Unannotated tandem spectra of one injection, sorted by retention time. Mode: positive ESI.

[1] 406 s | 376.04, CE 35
#ProductMz	rel. int.
154.00	10.4
308.00	100.0

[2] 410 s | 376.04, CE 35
#ProductMz	rel. int.
154.00	10.6
308.00	100.0

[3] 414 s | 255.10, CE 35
#ProductMz	rel. int.
64.21	71.3
64.52	58.4
75.38	72.6
76.57	58.5
101.59	59.3
112.30	63.0
117.01	59.9
123.06	100.0
125.52	73.5
135.37	70.0
136.58	69.6
152.72	77.7
158.02	59.1
160.53	70.1
226.42	57.3
235.39	80.7
250.51	60.4
255.47	79.9

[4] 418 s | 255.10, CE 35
#ProductMz	rel. int.
80.24	58.8
81.06	53.1
85.83	58.9
87.29	55.0
113.30	54.9
119.90	52.9
123.06	100.0
129.70	52.7
130.08	53.1
150.27	52.0
159.17	65.0
178.45	56.0
187.81	52.1
188.01	62.8
198.84	55.6
213.83	52.1
231.40	52.9
232.34	50.9

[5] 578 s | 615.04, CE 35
#ProductMz	rel. int.
211.50	5.8
211.50	14.0
405.00	5.4
423.01	100.0

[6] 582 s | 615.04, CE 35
#ProductMz	rel. int.
211.50	5.6
211.50	13.7
405.00	4.1
423.01	100.0

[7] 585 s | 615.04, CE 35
#ProductMz	rel. int.
211.50	5.4
211.50	13.2
405.00	8.2
423.01	100.0

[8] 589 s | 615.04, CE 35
#ProductMz	rel. int.
211.50	5.2
211.50	12.6
405.00	6.9
423.01	100.0

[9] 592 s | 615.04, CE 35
#ProductMz	rel. int.
211.50	5.7
211.50	13.7
405.00	4.6
423.01	100.0

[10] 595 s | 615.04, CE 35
#ProductMz	rel. int.
211.50	5.6
211.50	13.2
405.00	6.8
423.01	100.0

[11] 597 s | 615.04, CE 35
#ProductMz	rel. int.
211.50	5.4
211.50	13.7
405.00	5.0
423.01	100.0

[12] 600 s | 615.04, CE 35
#ProductMz	rel. int.
211.50	5.4
211.50	13.2
405.00	8.2
423.01	100.0

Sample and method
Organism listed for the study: Lotus japonicus
Instrument: LTQ-FT (Thermo Fisher Scientific)
Run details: tissue: leaf; organism: Lotus japonicus; ecotype: MG-20
Data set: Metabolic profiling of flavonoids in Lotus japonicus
